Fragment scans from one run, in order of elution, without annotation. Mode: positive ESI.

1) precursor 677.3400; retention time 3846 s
(117.0051,524) (307.2648,898) (308.2693,948) (315.3111,1000) (317.9409,575) (398.7955,542) (430.4329,569) (474.5417,598)

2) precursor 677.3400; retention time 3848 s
(307.2575,433) (315.6884,109) (337.2779,109) (339.3343,145) (351.4173,110) (365.3154,125) (366.2779,114) (425.2778,151) (449.5180,182) (483.5005,620) (493.3698,190) (535.4868,108) (536.6459,867) (548.6725,132) (559.7380,115) (605.6386,373) (617.6408,192) (619.9078,221) (621.3102,328) (630.4738,298) (659.5518,1000) (660.7000,207)

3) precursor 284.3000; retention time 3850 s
(127.1041,45) (214.2628,41) (248.2624,87) (249.2345,445) (256.2881,112) (266.3228,357) (267.2752,1000)

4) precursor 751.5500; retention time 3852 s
(361.2388,221) (362.2610,244) (364.2647,752) (365.2320,575) (387.2773,288) (388.2801,366) (390.2746,1000) (391.2498,975) (610.6379,119) (733.5376,523)

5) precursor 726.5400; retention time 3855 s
(352.3407,55) (361.2759,158) (362.2568,318) (363.2830,247) (364.2440,771) (365.2601,1000) (366.2451,535) (390.2745,68) (585.5597,760) (708.5000,357) (709.4967,174)

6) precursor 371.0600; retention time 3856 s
(116.9689,129) (195.0376,1000) (268.9519,82) (310.9990,108) (329.0096,142) (353.0465,45) (371.0569,79)

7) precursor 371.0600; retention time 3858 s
(128.9744,42) (147.0635,48) (195.0150,205) (241.1177,48) (259.1696,184) (294.9748,102) (310.9689,82) (329.0010,1000) (353.0812,176) (355.0862,110)

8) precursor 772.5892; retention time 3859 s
(184.0194,1000) (631.6110,153) (729.4860,508)

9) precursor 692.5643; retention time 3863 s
(184.0555,1000) (551.5629,178)

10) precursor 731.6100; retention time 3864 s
(184.0276,1000) (590.6006,46) (675.2946,50) (682.2061,71) (713.6547,172)

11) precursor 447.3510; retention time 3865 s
(85.0979,233) (99.1313,190) (141.0340,701) (148.9306,55) (289.0856,1000) (307.2027,289)

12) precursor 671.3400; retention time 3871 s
(277.1715,72) (295.3346,386) (296.3149,147) (297.3125,163) (339.9861,93) (341.0685,98) (342.0182,162) (652.5707,74) (653.7031,258) (654.3779,1000)

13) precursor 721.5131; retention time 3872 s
(184.1085,1000) (185.1010,202) (283.2909,93) (397.3290,129) (578.5928,85) (579.6689,74) (580.6023,247) (661.6019,63) (685.7483,56) (703.7590,126) (704.6167,68)

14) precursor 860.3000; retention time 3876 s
(184.0748,115) (314.3076,1000) (860.3022,965)

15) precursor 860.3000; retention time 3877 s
(184.0581,71) (268.2837,100) (314.3039,1000) (315.2891,120) (576.1992,45) (608.0823,357) (620.1118,187) (621.0995,134) (650.1312,53) (748.3557,45) (775.2363,49) (776.3251,44) (803.3291,53)

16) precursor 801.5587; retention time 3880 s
(125.0012,52) (184.0748,1000) (185.0786,103) (219.1760,233) (270.3176,237) (338.3461,64) (505.0511,81)

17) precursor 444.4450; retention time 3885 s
(137.1245,72) (163.0868,52) (197.0908,48) (231.2867,50) (234.2713,76) (296.2093,101) (299.2894,58) (311.3566,51) (319.3871,101) (346.2706,55) (361.1500,47) (363.4309,103) (381.3761,73) (384.2316,59) (388.1505,61) (408.3514,64) (409.4225,152) (416.2447,53) (426.3127,428) (427.3761,1000) (428.4748,108) (429.2007,249)

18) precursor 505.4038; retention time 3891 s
(94.9029,283) (95.0862,1000) (97.1019,705) (108.0450,824) (109.1021,739) (111.1174,649) (121.1019,385) (123.1184,684) (137.1334,386) (179.0930,360) (269.8692,279) (276.9988,308) (442.2931,341) (459.9380,354)

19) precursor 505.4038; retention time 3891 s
(225.1367,174) (235.1258,82) (279.3054,60) (281.1325,77) (283.2198,69) (295.3658,57) (379.2778,47) (393.4315,69) (403.4396,107) (417.1572,95) (421.3841,95) (431.4668,53) (433.4330,148) (439.4567,81) (445.4561,96) (447.3551,44) (449.3639,99) (450.2648,45) (459.5565,55) (470.5103,65) (487.4347,1000) (488.3614,438)

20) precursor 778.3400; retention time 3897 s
(364.2592,69) (365.2924,42) (390.3478,110) (391.2952,64) (392.2541,108) (637.5554,1000) (743.5804,66) (759.7708,68) (760.6938,99) (761.3788,131)

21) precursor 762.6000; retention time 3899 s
(184.0748,1000) (185.0784,224) (186.0791,91) (315.3112,129) (316.3142,132)

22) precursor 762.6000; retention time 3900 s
(183.9851,1000) (184.9916,274) (185.9906,86) (315.2755,55) (316.2770,93)

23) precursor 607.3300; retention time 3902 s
(223.0537,66) (224.0693,48) (241.0393,112) (242.0655,68) (271.1957,104) (272.1922,133) (273.2245,94) (279.0990,236) (280.0760,287) (281.0569,92) (297.0977,96) (298.0735,119) (299.0916,56) (323.3379,52) (335.1570,215) (336.1657,363) (337.1483,272) (494.2176,188) (495.2326,204) (550.3353,280) (551.3169,1000) (589.6015,96)

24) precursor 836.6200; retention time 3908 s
(184.0411,1000) (184.9643,124) (651.6605,103) (776.7072,46) (777.6793,44)

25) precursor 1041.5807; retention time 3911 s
(284.2536,246) (311.3516,208) (377.4323,492) (539.3864,247) (599.5751,248) (605.6189,430) (609.4171,521) (655.6416,1000) (673.5184,221) (679.7214,405) (690.7324,252) (750.4934,230) (801.9186,254) (926.1283,240) (946.3170,327) (981.9468,382) (985.7297,443) (988.9089,361) (997.8829,296) (1005.8732,459) (1023.9064,403) (1024.5967,325)

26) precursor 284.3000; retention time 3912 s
(158.1750,165) (248.2439,139) (249.1958,524) (266.2514,281) (267.2361,1000)

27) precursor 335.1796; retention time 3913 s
(205.0541,53) (213.1665,91) (215.2138,73) (223.0593,195) (243.1689,451) (271.2256,434) (277.2085,121) (279.1203,1000) (281.2481,72)

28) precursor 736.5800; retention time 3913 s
(125.0008,51) (184.0748,1000) (185.0783,254) (186.0790,113)

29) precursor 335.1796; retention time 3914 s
(205.0922,42) (213.1417,64) (215.1510,74) (223.0316,189) (243.2009,453) (271.2329,463) (277.1357,95) (279.1168,1000) (281.1758,67)

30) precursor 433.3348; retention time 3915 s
(85.1053,383) (127.0721,548) (141.0967,622) (149.0076,251) (211.0488,46) (274.1586,50) (275.1285,846) (289.0928,1000) (293.1519,341) (307.1699,168) (319.0980,65) (320.9773,476) (322.9161,206) (345.3337,63) (377.1428,272) (415.4495,359) (416.3102,207)

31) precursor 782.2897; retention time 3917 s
(146.9828,245) (184.0746,1000) (577.5228,99) (599.5054,124) (723.4968,44)

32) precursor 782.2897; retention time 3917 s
(184.0182,164) (599.5066,170) (723.5300,1000)

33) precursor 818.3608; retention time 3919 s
(184.0155,1000) (547.5448,74) (563.7336,60) (565.6421,45) (635.7494,49) (676.6376,144) (677.6935,237) (746.7064,42) (757.7644,157) (758.6941,329) (759.5836,276) (760.6576,70) (773.8619,48) (774.5771,257) (775.4020,109) (786.7772,46) (799.7130,146) (800.7465,184) (801.6656,40)

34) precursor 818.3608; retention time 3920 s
(184.0635,1000) (433.3478,65) (508.5354,41) (547.6030,92) (563.6866,76) (675.9056,43) (676.6202,99) (677.6589,241) (757.6943,49) (758.6306,370) (759.6799,141) (760.5913,70) (774.5699,221) (775.6179,78) (799.9886,177) (800.9019,206) (801.8278,82)

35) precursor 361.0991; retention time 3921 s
(147.0345,176) (165.0148,110) (211.0281,78) (215.1132,49) (223.0196,88) (279.1277,261) (305.0370,1000) (331.1200,166)

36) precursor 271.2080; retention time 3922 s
(121.0671,71) (158.0894,93) (159.0331,497) (215.0964,1000) (253.2357,50) (254.2920,146)

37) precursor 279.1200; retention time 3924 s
(187.1147,62) (193.0437,44) (205.0473,101) (215.1588,315) (223.0610,1000)

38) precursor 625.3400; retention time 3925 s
(361.1352,105) (362.1179,145) (363.1188,97) (417.2242,529) (418.2039,1000) (419.1750,798)

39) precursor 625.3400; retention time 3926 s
(361.1311,105) (362.1418,149) (363.1421,95) (417.2113,491) (418.1972,1000) (419.1819,844)

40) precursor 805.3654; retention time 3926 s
(125.0012,41) (131.8611,47) (142.1234,159) (184.0749,1000) (195.0367,56) (221.8421,44) (237.0802,200) (459.9779,44) (561.7651,45)

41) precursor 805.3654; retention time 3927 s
(184.0698,706) (423.3646,442) (465.4445,277) (479.5463,201) (521.7712,301) (523.5120,209) (535.6890,198) (588.3528,548) (599.3015,251) (663.6975,410) (664.6105,914) (718.6180,200) (733.8523,365) (745.3865,587) (746.5250,1000) (749.4774,271) (752.5771,387) (756.3500,753) (769.9935,210) (786.7742,822) (787.7906,952) (788.7102,374)

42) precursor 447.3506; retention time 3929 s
(85.0820,257) (99.1133,167) (141.0871,792) (149.0035,60) (289.0558,1000) (307.1391,406)

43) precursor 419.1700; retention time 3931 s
(306.0597,59) (307.0464,72) (361.0869,49) (362.1201,338) (363.0875,1000) (389.1791,116) (401.3728,55)

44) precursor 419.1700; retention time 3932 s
(306.0094,53) (307.0219,66) (337.1068,47) (361.2031,48) (362.0883,307) (363.1012,1000) (389.1296,107) (401.3314,52) (419.1645,100)

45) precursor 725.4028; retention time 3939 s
(311.3880,97) (333.3541,321) (340.0688,248) (350.6931,73) (351.3353,1000) (361.3263,117) (362.3124,184) (364.2524,542) (365.3247,336) (455.0201,42) (601.6509,58) (666.5957,59) (667.3344,121) (682.5095,82) (707.5640,631) (708.4624,886)

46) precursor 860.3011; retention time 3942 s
(268.2923,68) (314.2890,1000) (315.2571,108) (605.6212,83) (608.0551,359) (620.0427,59) (650.2042,53) (800.6450,58)

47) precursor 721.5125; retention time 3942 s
(184.0747,1000) (185.0782,149)

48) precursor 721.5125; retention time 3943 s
(184.0047,1000) (184.9939,161) (352.6833,72) (395.3610,126) (397.2971,224) (423.3955,79) (437.4774,80) (465.4563,55) (469.3637,96) (515.4092,75) (535.6505,81) (538.5555,78) (549.9535,55) (574.4935,52) (580.5961,89) (661.4962,113) (663.4535,77) (665.3979,126) (676.5165,76) (694.7899,142) (703.0403,82) (703.6841,327)

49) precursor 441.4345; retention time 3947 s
(101.0615,224) (111.0442,494) (147.1175,389) (195.1869,272) (233.1549,411) (234.1580,875) (235.1617,595) (249.7894,267) (312.6973,345) (329.0890,330) (361.4014,303) (385.1508,1000) (385.2662,454)

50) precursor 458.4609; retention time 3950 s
(174.1445,52) (197.1572,70) (248.2533,127) (271.1970,57) (289.0196,57) (326.2652,89) (334.9719,88) (346.2062,59) (349.2587,49) (353.3929,55) (377.3740,50) (378.3631,56) (402.2956,142) (403.2149,53) (413.4788,159) (415.4482,93) (422.5031,69) (429.2241,1000) (430.2425,144) (440.4088,416) (441.3813,631) (449.9145,117)

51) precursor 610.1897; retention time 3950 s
(149.0462,439) (167.0569,180) (221.0862,456) (225.0448,74) (239.0970,369) (267.0013,86) (281.0537,236) (285.0123,870) (299.0644,502) (344.9794,156) (355.0729,1000) (400.9879,236) (415.0406,96) (418.9986,207)

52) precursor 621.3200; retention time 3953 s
(159.0816,25) (193.0428,23) (213.1657,30) (215.1447,81) (223.0536,69) (241.1969,23) (243.1763,28) (271.2078,181) (279.1166,160) (310.3126,20) (327.3391,17) (335.1797,195) (355.3711,17) (377.0945,15) (433.1578,101) (453.1266,103) (509.1893,375) (565.2528,92) (621.3151,1000)

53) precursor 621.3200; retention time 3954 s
(241.1613,73) (271.1898,132) (279.0895,53) (335.1341,182) (433.1634,116) (453.1230,48) (509.1961,410) (565.2321,1000)

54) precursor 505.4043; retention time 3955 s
(223.1469,43) (269.2597,40) (281.1673,70) (283.2560,54) (321.2944,60) (323.2615,56) (347.4218,73) (351.4088,40) (393.4803,42) (407.3686,53) (417.4320,46) (418.3873,49) (433.4599,62) (445.3742,45) (486.5818,112) (487.5148,1000) (488.3965,824) (489.3940,52) (497.0244,43) (499.0290,52)

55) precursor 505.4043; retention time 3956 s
(253.2515,51) (377.4400,54) (418.2470,58) (447.4204,64) (449.4369,128) (455.4998,69) (469.5125,85) (470.5497,128) (486.7066,118) (487.5327,1000) (488.4934,674)

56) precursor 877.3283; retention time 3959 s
(255.0712,241) (384.4464,266) (577.6736,543) (578.6321,227) (615.4173,223) (623.1130,213) (647.2928,176) (648.6256,275) (671.5027,172) (685.6783,212) (746.7996,213) (762.8594,205) (814.7383,149) (817.0969,236) (818.9280,227) (821.6581,762) (824.7496,229) (826.6530,192) (842.7743,434) (859.0758,243) (860.1405,1000) (860.8136,539)

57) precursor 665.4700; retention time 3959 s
(440.2107,115) (441.2137,105) (495.2699,127) (496.2739,739) (497.2769,1000) (552.3365,392) (553.3397,928) (608.4006,60) (609.4031,307)

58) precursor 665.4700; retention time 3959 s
(552.3961,80) (553.4097,141) (608.6008,339) (609.4180,1000) (610.1229,43)

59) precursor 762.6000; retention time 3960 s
(184.0171,1000) (184.9879,293) (186.0038,91) (315.2824,43) (316.3699,60)

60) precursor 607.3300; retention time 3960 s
(272.2112,49) (279.1164,64) (280.1201,76) (336.1830,52) (439.2066,120) (495.2700,1000) (551.3325,602) (607.3297,256)

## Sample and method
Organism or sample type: Mus musculus
MS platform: LTQ Orbitrap Velos
Preparation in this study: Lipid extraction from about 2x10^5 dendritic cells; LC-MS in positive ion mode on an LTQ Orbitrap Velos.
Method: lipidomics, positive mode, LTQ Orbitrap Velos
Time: 4 h
Treatment: mock inoculum
Material: dendritic cells
Study: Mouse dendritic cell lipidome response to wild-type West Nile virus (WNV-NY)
